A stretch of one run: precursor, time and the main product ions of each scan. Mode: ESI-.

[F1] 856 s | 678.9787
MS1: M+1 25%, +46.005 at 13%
61.012	101
166.992	999
273.062	47
314.986	152
426.789	43
678.974	131

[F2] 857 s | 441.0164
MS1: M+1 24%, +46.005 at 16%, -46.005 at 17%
76.019	48
96.959	91
111.842	46
441.016	999

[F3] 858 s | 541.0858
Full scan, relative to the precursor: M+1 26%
195.023	83
213.014	860
312.798	30
317.136	33
371.741	28
422.235	37
497.096	999

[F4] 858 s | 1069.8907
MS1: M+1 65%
78.958	917
162.832	123
168.042	558
255.232	999
283.265	153
302.193	262
389.385	160
525.706	123
539.902	126
753.627	416
757.178	133

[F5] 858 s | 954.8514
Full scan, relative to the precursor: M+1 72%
77.088	561
216.113	700
233.733	588
279.233	836
302.191	999
634.014	701
747.970	840

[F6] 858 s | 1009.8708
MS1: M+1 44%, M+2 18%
78.958	999
168.042	666
255.233	950
520.912	161

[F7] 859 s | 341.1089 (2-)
59.013	582
59.146	46
61.005	47
65.886	51
70.251	51
71.013	414
80.204	48
85.029	53
89.023	999
93.367	46
97.686	46
101.023	221
111.955	51
113.024	210
119.034	341
161.045	56
179.055	179
202.535	47
216.989	115
254.986	93
272.995	62
273.706	50
280.984	126
300.992	131
302.235	62
318.330	46
320.996	134
341.108	108

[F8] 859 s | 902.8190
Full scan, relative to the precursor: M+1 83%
64.000	848
224.199	902
356.878	910
637.201	999

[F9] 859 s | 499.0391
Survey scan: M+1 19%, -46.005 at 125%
213.014	183
453.033	999
485.152	167

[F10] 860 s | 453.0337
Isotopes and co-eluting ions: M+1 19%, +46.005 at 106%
61.008	151
143.011	197
189.815	72
212.975	66
213.014	529
302.183	73
384.932	73
453.035	999

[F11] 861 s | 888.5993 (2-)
217.308	547
217.332	738
227.202	999
245.787	217
274.138	260
342.707	217
766.491	318
774.984	264
888.608	308
1260.583	259

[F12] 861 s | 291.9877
75.076	22
77.964	24
93.861	23
218.133	20
228.025	904
228.051	47
291.987	999

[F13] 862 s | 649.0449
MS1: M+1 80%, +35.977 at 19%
134.859	58
218.261	229
233.207	62
272.918	61
435.023	189
649.044	999

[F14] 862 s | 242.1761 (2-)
61.009	27
92.994	12
139.300	10
181.159	298
198.185	22
202.991	15
222.999	21
224.165	86
225.149	486
242.176	999

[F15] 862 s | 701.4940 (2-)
103.109	36
152.995	188
217.934	64
217.955	61
255.233	969
256.236	61
281.249	999
282.253	127
302.234	44
391.226	111
443.823	41
681.433	43

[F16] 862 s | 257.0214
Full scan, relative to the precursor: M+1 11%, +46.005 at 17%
61.005	147
61.008	151
210.947	135
213.014	999
216.989	386
221.842	365
236.996	192
257.022	493

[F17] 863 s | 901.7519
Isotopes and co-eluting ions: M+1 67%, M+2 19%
79.210	930
86.527	824
100.090	907
150.719	866
215.633	999
275.013	897
393.249	946

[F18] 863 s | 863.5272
61.005	984
71.037	568
168.022	524
213.013	999
231.785	554
283.757	533
299.348	540
370.214	592

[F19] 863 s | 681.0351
61.005	999
83.070	443
127.996	443
141.840	487
170.960	428
295.043	531
672.901	478
681.028	769

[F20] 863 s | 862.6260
61.003	999
213.014	921
517.054	539
565.297	504
703.706	702

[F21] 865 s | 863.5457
61.007	996
118.920	384
213.014	999
340.268	430
340.740	433
607.242	353

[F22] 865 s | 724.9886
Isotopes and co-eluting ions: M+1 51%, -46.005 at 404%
58.979	228
60.962	489
91.087	244
144.950	252
151.084	250
152.995	221
197.125	235
214.919	999
214.946	978
220.782	218
245.036	257
279.233	905
280.237	221
281.247	271
482.486	337

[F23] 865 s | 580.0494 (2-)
60.959	95
72.946	53
98.132	50
114.167	43
142.569	47
214.923	450
240.188	53
267.366	57
302.197	70
367.035	114
434.004	57
580.050	999

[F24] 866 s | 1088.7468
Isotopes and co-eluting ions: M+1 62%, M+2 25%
101.071	484
143.118	750
155.082	785
186.124	628
197.128	999
212.775	336
238.141	339
246.724	411
417.458	340
637.802	370
757.003	355
893.616	377

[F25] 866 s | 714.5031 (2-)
109.943	76
137.596	79
152.996	230
175.097	72
186.756	80
255.233	999
256.236	92
279.234	258
280.238	77
281.249	933
282.252	189
307.265	289
391.231	76
1020.290	80
1119.109	83

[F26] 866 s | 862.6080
61.011	999
103.079	452
107.988	558
172.924	426
257.252	533
373.811	432
423.991	459
654.928	606
817.180	564

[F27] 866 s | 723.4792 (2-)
99.865	80
109.728	79
152.995	104
200.152	83
211.683	74
217.198	138
217.222	154
279.233	999
415.228	138
1239.496	78

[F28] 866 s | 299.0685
59.914	42
82.959	43
161.860	62
213.014	95
215.148	54
217.199	183
231.123	50
238.993	89
253.255	60
257.022	999
258.999	67
278.984	527
299.068	465

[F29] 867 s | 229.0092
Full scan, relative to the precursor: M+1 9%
229.009	999

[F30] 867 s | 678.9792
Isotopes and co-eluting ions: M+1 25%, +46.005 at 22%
61.009	107
61.912	47
166.992	999
302.239	67
302.786	54
314.987	150
363.872	50
678.985	153

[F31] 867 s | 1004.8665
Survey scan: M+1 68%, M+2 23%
86.006	519
88.958	545
113.964	524
302.240	999
414.362	562
590.281	613
657.733	517
709.645	634
820.877	608

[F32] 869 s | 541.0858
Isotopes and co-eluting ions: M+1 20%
58.935	30
95.898	29
118.077	31
195.023	67
213.014	773
257.002	70
285.814	36
497.096	999

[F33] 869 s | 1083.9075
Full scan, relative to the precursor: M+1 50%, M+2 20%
78.958	923
255.233	999
508.062	800
720.203	822
723.860	964
1008.462	710

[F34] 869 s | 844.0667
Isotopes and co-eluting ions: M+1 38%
61.003	999
96.217	488
138.454	599
201.496	612
499.455	631

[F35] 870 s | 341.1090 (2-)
59.013	559
61.005	90
61.008	64
71.013	417
71.264	39
89.023	999
101.023	297
113.023	312
119.034	447
131.879	45
143.034	59
179.055	277
216.989	65
236.995	72
252.987	59
254.985	83
257.007	47
280.983	74
290.989	59
300.991	126
320.996	124
341.109	125

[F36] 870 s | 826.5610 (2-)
60.832	346
64.592	213
109.243	240
113.723	204
173.017	239
173.148	212
206.243	230
215.656	477
215.682	999
229.517	222
364.962	227
442.870	220
689.175	230

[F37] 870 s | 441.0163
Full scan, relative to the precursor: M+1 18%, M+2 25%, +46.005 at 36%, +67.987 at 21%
75.075	66
96.959	118
223.090	54
387.343	70
403.205	64
441.017	999

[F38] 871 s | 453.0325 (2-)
53.760	73
61.008	124
96.526	75
143.011	196
213.014	545
235.547	77
239.013	93
264.603	90
274.355	91
453.035	999

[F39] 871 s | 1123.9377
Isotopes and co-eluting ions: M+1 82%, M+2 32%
78.958	771
139.025	211
168.042	464
283.262	999
779.642	357
1063.903	326

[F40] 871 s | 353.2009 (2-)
61.011	66
65.928	32
72.565	34
72.853	36
79.356	31
79.955	35
84.463	35
84.768	36
96.959	410
114.716	33
129.251	31
266.984	62
292.984	37
312.991	50
332.992	63
353.200	999

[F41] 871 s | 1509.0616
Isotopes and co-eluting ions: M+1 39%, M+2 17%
152.996	358
163.827	215
216.447	285
279.233	999
339.326	398
415.221	295
710.540	497

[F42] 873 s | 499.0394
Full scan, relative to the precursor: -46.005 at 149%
56.933	129
61.007	280
85.022	136
184.803	141
231.876	156
431.010	152
453.033	999
478.985	143

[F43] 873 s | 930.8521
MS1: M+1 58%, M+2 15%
81.339	320
255.233	999
541.878	368

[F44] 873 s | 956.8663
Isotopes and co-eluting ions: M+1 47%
92.915	433
113.589	450
176.257	467
302.239	999
417.075	459

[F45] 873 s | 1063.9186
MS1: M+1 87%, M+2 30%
78.958	999
87.110	140
168.043	620
283.264	983
302.238	286
326.252	170
327.353	171
548.794	182
586.949	192
779.641	320

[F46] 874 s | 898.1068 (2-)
146.637	299
147.667	290
220.546	299
227.201	999
670.399	357
679.908	289
705.506	342
1100.468	370
1579.628	395

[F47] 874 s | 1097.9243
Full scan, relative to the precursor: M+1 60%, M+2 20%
78.958	999
101.003	265
131.964	268
168.043	904
180.042	283
217.947	973
255.234	619
283.264	843
753.626	496

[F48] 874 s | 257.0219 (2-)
55.685	69
61.014	180
63.564	74
76.370	77
83.876	74
84.836	70
101.186	75
139.175	85
190.991	127
213.014	999
216.990	350
221.842	164
228.989	174
236.996	186
257.022	655

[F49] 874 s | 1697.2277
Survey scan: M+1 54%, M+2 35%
118.661	412
126.577	349
147.374	365
292.269	390
302.188	999
677.005	446
713.015	700
931.916	380
1288.164	412

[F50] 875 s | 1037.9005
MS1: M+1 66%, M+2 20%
78.958	999
115.905	84
168.042	616
173.003	91
195.825	92
255.233	304
283.264	680
450.123	92
676.531	97
753.625	253

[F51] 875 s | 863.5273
61.008	838
119.912	386
212.945	394
213.014	999
229.765	474
305.243	460
435.024	525
496.567	532
676.773	465
703.076	461

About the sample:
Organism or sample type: Mus musculus
Instrument: Thermo Q Exactive HF-X Orbitrap
Preparation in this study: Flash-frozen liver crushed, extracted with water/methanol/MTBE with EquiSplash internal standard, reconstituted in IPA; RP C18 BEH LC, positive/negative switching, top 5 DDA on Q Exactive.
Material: liver
Extract: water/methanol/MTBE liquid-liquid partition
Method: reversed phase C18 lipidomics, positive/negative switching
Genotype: p53 K316P mutant
Strain: C57BL/6J
Project: p53 K316P mutation results in increased liver triglyceride levels and increased rates of de novo lipogenesis.
